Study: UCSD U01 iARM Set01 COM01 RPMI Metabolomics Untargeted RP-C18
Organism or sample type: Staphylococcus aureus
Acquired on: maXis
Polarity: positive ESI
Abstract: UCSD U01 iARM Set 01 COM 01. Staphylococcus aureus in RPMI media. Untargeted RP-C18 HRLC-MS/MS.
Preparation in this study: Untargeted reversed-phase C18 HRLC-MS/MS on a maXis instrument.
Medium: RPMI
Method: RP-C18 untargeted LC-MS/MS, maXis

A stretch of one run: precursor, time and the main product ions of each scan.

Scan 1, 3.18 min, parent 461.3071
• 70.075, 32
• 72.091, 7
• 86.106, 14
• 101.080, 8
• 110.081, 72
• 111.085, 6
• 120.091, 13
• 129.112, 8
• 136.086, 12
• 138.076, 6
• 155.093, 5
• 157.108, 50
• 158.108, 5
• 178.146, 26
• 183.161, 24
• 201.136, 21
• 205.113, 24
• 206.118, 5
• 206.143, 8
• 211.158, 13
• 215.150, 5
• 217.147, 12
• 218.150, 5
• 223.168, 76
• 224.172, 13
• 227.117, 6
• 229.133, 10
• 229.168, 100
• 230.171, 15
• 244.178, 5
• 245.141, 6
• 251.164, 47
• 252.167, 9
• 274.202, 5
• 284.141, 6
• 330.208, 7

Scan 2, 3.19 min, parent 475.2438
• 70.075, 16
• 104.063, 4
• 153.077, 5
• 159.070, 4
• 171.088, 34
• 172.091, 3
• 183.161, 6
• 219.093, 21
• 220.096, 3
• 229.168, 100
• 230.172, 15
• 247.089, 2

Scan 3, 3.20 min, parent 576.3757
• 70.075, 4
• 86.106, 2
• 110.081, 36
• 111.084, 2
• 116.081, 15
• 138.077, 8
• 178.146, 18
• 179.149, 2
• 183.161, 58
• 184.165, 8
• 206.142, 5
• 211.157, 74
• 212.160, 10
• 223.169, 100
• 224.172, 14
• 229.168, 13
• 234.137, 2
• 251.165, 83
• 252.168, 14
• 324.245, 4
• 326.224, 41
• 327.227, 9
• 330.210, 2
• 433.313, 4
• 439.312, 6
• 461.309, 15
• 462.312, 5
• 576.376, 24

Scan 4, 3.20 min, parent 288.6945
• 70.075, 15
• 83.070, 3
• 86.106, 5
• 93.055, 3
• 95.070, 5
• 110.081, 100
• 111.084, 6
• 116.081, 23
• 138.077, 5
• 155.104, 3
• 178.146, 43
• 179.148, 4
• 181.121, 3
• 206.142, 4
• 223.169, 42
• 224.172, 5
• 251.165, 16

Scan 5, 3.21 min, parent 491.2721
• 70.075, 25
• 72.091, 6
• 86.106, 3
• 102.065, 5
• 116.081, 4
• 120.091, 4
• 136.086, 37
• 137.090, 3
• 166.098, 8
• 181.109, 6
• 183.161, 9
• 201.136, 19
• 202.139, 2
• 209.105, 6
• 211.157, 9
• 217.146, 3
• 229.133, 8
• 229.168, 84
• 230.171, 13
• 233.142, 11
• 235.158, 13
• 236.161, 2
• 261.138, 6
• 263.154, 100
• 264.157, 18
• 279.150, 6
• 374.225, 2
• 376.205, 2

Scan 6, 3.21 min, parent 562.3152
• 70.075, 5
• 104.063, 12
• 130.097, 6
• 141.077, 3
• 157.109, 3
• 175.120, 11
• 183.161, 2
• 185.104, 21
• 186.108, 2
• 203.115, 13
• 229.117, 2
• 229.168, 100
• 230.172, 14
• 316.149, 5
• 360.213, 9

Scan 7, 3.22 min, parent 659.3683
• 70.075, 6
• 143.129, 2
• 169.109, 3
• 171.125, 4
• 217.147, 22
• 218.150, 4
• 245.128, 100
• 246.131, 13
• 268.181, 10
• 316.182, 3
• 387.258, 4
• 392.201, 7
• 415.254, 4
• 489.257, 19
• 490.260, 6
• 560.297, 3
• 659.369, 3

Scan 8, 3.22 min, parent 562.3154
• 70.075, 6
• 104.063, 12
• 130.097, 6
• 141.077, 3
• 157.109, 3
• 175.120, 12
• 183.162, 2
• 185.105, 21
• 203.116, 13
• 229.120, 2
• 229.168, 100
• 230.172, 15
• 316.149, 5
• 360.213, 8

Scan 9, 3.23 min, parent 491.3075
• 70.075, 11
• 136.087, 41
• 137.090, 4
• 183.162, 3
• 229.168, 100
• 230.171, 15
• 235.158, 16
• 236.161, 3
• 263.154, 5

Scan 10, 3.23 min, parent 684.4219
• 70.075, 3
• 86.106, 7
• 133.071, 3
• 185.177, 4
• 213.100, 6
• 213.173, 2
• 215.152, 15
• 230.127, 100
• 231.130, 12
• 243.148, 86
• 244.151, 12
• 328.240, 3
• 329.199, 8
• 342.220, 3
• 356.236, 49
• 357.239, 11
• 427.312, 6
• 455.308, 13
• 456.311, 4
• 684.423, 4

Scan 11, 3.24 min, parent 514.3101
• 70.075, 11
• 72.091, 4
• 110.081, 3
• 143.129, 2
• 159.088, 14
• 183.161, 5
• 187.084, 13
• 226.132, 3
• 229.168, 100
• 230.172, 15
• 233.143, 2

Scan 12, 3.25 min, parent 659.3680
• 70.075, 6
• 169.109, 3
• 171.125, 4
• 217.147, 23
• 218.150, 3
• 245.128, 100
• 246.131, 13
• 268.180, 10
• 316.182, 3
• 387.258, 4
• 392.201, 7
• 415.253, 4
• 489.257, 19
• 490.260, 6
• 560.297, 3
• 659.368, 3

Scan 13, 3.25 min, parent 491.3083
• 70.075, 12
• 136.086, 43
• 137.090, 4
• 183.162, 3
• 229.168, 100
• 230.171, 15
• 235.158, 16
• 236.160, 3
• 263.154, 4

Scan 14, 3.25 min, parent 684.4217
• 70.075, 3
• 86.106, 8
• 133.071, 4
• 185.177, 4
• 213.100, 7
• 213.173, 2
• 215.152, 17
• 230.127, 100
• 231.130, 12
• 243.148, 91
• 244.151, 13
• 328.240, 3
• 329.199, 8
• 342.219, 3
• 356.236, 50
• 357.239, 11
• 427.312, 6
• 455.308, 12
• 456.311, 4
• 684.421, 4

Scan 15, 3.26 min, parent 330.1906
• 70.075, 100
• 71.078, 6
• 72.090, 30
• 84.054, 13
• 86.106, 8
• 102.065, 6
• 110.081, 8
• 116.081, 8
• 120.091, 74
• 121.094, 4
• 129.111, 4
• 130.060, 15
• 141.113, 40
• 143.129, 43
• 146.107, 7
• 148.072, 16
• 154.098, 3
• 169.109, 32
• 169.144, 12
• 171.124, 36
• 174.139, 7
• 185.178, 4
• 208.086, 3
• 216.136, 6
• 217.147, 78
• 218.149, 10
• 225.112, 9
• 227.116, 12
• 229.171, 3
• 245.129, 67
• 245.179, 4
• 246.133, 5
• 268.180, 9
• 288.186, 6
• 298.169, 4
• 316.183, 4

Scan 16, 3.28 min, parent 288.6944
• 70.075, 14
• 83.070, 3
• 86.106, 7
• 93.054, 3
• 95.071, 5
• 110.081, 100
• 111.084, 6
• 116.081, 22
• 120.092, 2
• 138.077, 5
• 178.146, 42
• 179.149, 5
• 181.120, 3
• 206.141, 4
• 223.169, 43
• 224.171, 4
• 251.165, 18
• 252.168, 2

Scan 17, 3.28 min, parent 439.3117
• 70.075, 22
• 84.055, 2
• 86.106, 12
• 98.069, 7
• 110.082, 4
• 116.081, 2
• 120.091, 2
• 126.065, 8
• 129.112, 6
• 136.086, 4
• 167.091, 2
• 169.144, 3
• 183.161, 22
• 184.165, 3
• 195.125, 5
• 197.140, 3
• 211.157, 18
• 212.159, 3
• 215.152, 2
• 229.168, 100
• 230.171, 16
• 244.143, 2
• 244.180, 3
• 326.224, 73
• 327.227, 17
• 328.232, 3

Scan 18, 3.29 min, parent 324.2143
• 70.075, 43
• 72.090, 6
• 84.053, 5
• 86.106, 28
• 110.082, 70
• 111.086, 5
• 116.081, 41
• 130.060, 18
• 136.097, 20
• 137.099, 4
• 138.077, 7
• 147.087, 19
• 166.073, 29
• 169.146, 20
• 178.147, 5
• 181.120, 37
• 182.122, 6
• 183.160, 5
• 185.176, 13
• 192.089, 45
• 193.091, 4
• 197.141, 5
• 209.116, 100
• 210.119, 12
• 213.173, 6
• 223.167, 4
• 227.118, 5
• 233.154, 14
• 244.143, 23
• 251.167, 5
• 259.168, 3
• 261.150, 18
• 276.200, 4
• 279.162, 8
• 304.193, 4
• 322.205, 20

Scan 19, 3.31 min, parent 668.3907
• 70.075, 5
• 167.094, 6
• 184.120, 12
• 195.089, 6
• 201.136, 11
• 212.116, 58
• 213.119, 7
• 229.169, 100
• 230.172, 14
• 264.149, 3
• 292.145, 2
• 309.164, 7
• 326.188, 7
• 343.216, 9
• 377.237, 2
• 423.245, 6
• 440.272, 55
• 441.275, 15
• 651.365, 2
• 668.391, 2

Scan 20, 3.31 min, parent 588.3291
• 70.075, 17
• 86.106, 3
• 110.082, 4
• 116.080, 2
• 120.091, 9
• 166.098, 31
• 167.101, 4
• 169.145, 93
• 170.148, 10
• 181.109, 18
• 183.162, 8
• 197.141, 76
• 198.144, 11
• 199.120, 4
• 201.137, 3
• 209.105, 24
• 210.109, 4
• 211.158, 7
• 217.146, 3
• 227.116, 4
• 229.132, 5
• 229.168, 4
• 235.170, 3
• 244.145, 3
• 263.155, 100
• 264.158, 17
• 298.192, 4
• 308.177, 3
• 326.188, 60
• 327.191, 12
• 344.199, 2
• 374.190, 11
• 392.201, 10
• 393.206, 2
• 423.246, 4
• 588.330, 21

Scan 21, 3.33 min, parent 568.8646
• 70.075, 12
• 84.091, 3
• 86.106, 3
• 115.097, 4
• 129.113, 9
• 133.072, 8
• 183.162, 2
• 197.141, 2
• 198.137, 7
• 213.101, 17
• 226.133, 35
• 227.136, 5
• 228.185, 2
• 230.128, 100
• 231.131, 12
• 242.165, 2
• 243.151, 5
• 329.200, 2
• 339.221, 21
• 340.223, 4
• 356.240, 3
• 371.212, 3
• 440.272, 5
• 451.243, 3
• 453.303, 2
• 468.268, 34
• 469.271, 9
• 553.361, 4
• 566.391, 2
• 567.340, 3

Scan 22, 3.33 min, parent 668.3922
• 70.075, 5
• 167.094, 7
• 184.121, 12
• 195.089, 6
• 201.137, 11
• 212.117, 57
• 213.119, 6
• 229.169, 100
• 230.172, 14
• 264.150, 3
• 292.146, 2
• 309.164, 7
• 326.189, 7
• 343.216, 9
• 377.238, 2
• 423.245, 5
• 440.272, 51
• 441.275, 14

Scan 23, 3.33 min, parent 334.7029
• 70.075, 40
• 86.106, 33
• 88.049, 8
• 96.091, 5
• 98.035, 4
• 110.081, 3
• 115.098, 3
• 125.081, 17
• 133.073, 4
• 139.099, 7
• 141.114, 22
• 142.097, 5
• 150.066, 7
• 155.130, 4
• 156.114, 52
• 157.116, 5
• 166.099, 5
• 167.093, 46
• 168.096, 4
• 183.125, 7
• 183.163, 8
• 184.120, 29
• 195.090, 17
• 201.137, 100
• 202.140, 9
• 212.117, 39
• 213.118, 3
• 229.135, 4
• 229.169, 37
• 230.171, 4
• 239.153, 14
• 263.155, 5
• 264.150, 7
• 267.150, 5
• 309.162, 16
• 326.189, 4

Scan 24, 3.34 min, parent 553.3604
• 70.075, 4
• 86.107, 4
• 110.082, 2
• 126.066, 3
• 141.113, 2
• 155.130, 4
• 183.125, 4
• 195.126, 3
• 200.152, 27
• 201.155, 3
• 228.149, 8
• 229.169, 73
• 230.172, 9
• 325.205, 3
• 326.225, 100
• 327.228, 21
• 328.231, 2

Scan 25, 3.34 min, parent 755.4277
• 70.076, 11
• 86.107, 10
• 115.097, 10
• 183.162, 7
• 184.121, 13
• 197.141, 8
• 212.116, 68
• 213.118, 9
• 217.145, 7
• 226.133, 44
• 229.169, 100
• 230.127, 41
• 230.171, 11
• 243.148, 11
• 244.144, 44
• 245.129, 32
• 301.167, 13
• 309.165, 7
• 316.169, 10
• 343.215, 10
• 351.221, 8
• 355.180, 28
• 379.216, 7
• 396.243, 10
• 440.272, 85
• 441.275, 23
• 455.235, 13
• 468.270, 11
• 472.263, 46
• 473.266, 12
• 489.259, 13
• 507.282, 8
• 511.313, 15
• 527.272, 9
• 636.329, 10
• 755.435, 16

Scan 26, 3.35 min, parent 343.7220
• 70.075, 66
• 71.080, 3
• 86.105, 3
• 110.082, 4
• 112.098, 38
• 113.082, 6
• 115.098, 5
• 116.081, 3
• 120.092, 11
• 127.098, 23
• 140.093, 8
• 142.109, 5
• 152.095, 4
• 154.109, 8
• 155.094, 26
• 156.090, 8
• 157.121, 17
• 164.095, 5
• 169.121, 58
• 170.124, 6
• 183.162, 5
• 186.148, 41
• 187.151, 5
• 197.117, 32
• 198.121, 4
• 214.144, 100
• 215.147, 11
• 217.148, 18
• 225.113, 7
• 229.169, 28
• 230.173, 3
• 249.150, 3
• 274.171, 6
• 294.172, 5
• 310.216, 6
• 311.201, 14

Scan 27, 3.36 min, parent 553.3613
• 70.075, 5
• 86.107, 4
• 110.082, 3
• 126.066, 3
• 141.114, 3
• 155.130, 5
• 183.126, 4
• 183.162, 2
• 186.137, 4
• 195.126, 4
• 200.153, 27
• 201.156, 4
• 212.117, 3
• 228.149, 8
• 229.169, 73
• 230.172, 10
• 269.177, 2
• 325.205, 4
• 326.226, 100
• 327.229, 22
• 328.232, 2

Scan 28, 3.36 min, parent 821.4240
• 226.133, 5
• 244.145, 2
• 266.130, 2
• 267.132, 7
• 295.128, 6
• 323.190, 9
• 328.183, 4
• 351.222, 5
• 352.225, 2
• 392.185, 9
• 393.187, 2
• 410.225, 4
• 428.235, 4
• 430.251, 9
• 509.298, 2
• 527.308, 100
• 528.311, 28
• 529.313, 5
• 617.305, 3
• 821.424, 20

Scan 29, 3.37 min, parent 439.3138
• 70.075, 17
• 86.107, 14
• 98.071, 4
• 116.081, 19
• 126.066, 5
• 183.162, 100
• 184.165, 14
• 185.176, 2
• 211.158, 88
• 212.161, 12
• 229.169, 36
• 230.173, 5
• 324.247, 11
• 325.251, 3
• 326.226, 14
• 327.229, 3
• 439.314, 6

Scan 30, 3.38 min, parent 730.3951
• 70.075, 9
• 129.114, 6
• 147.125, 10
• 167.094, 2
• 217.148, 22
• 218.151, 3
• 226.170, 13
• 243.095, 2
• 244.181, 88
• 245.145, 5
• 245.184, 12
• 340.152, 19
• 341.155, 4
• 391.255, 5
• 459.230, 5
• 487.226, 3
• 488.312, 14
• 489.315, 4
• 730.396, 100
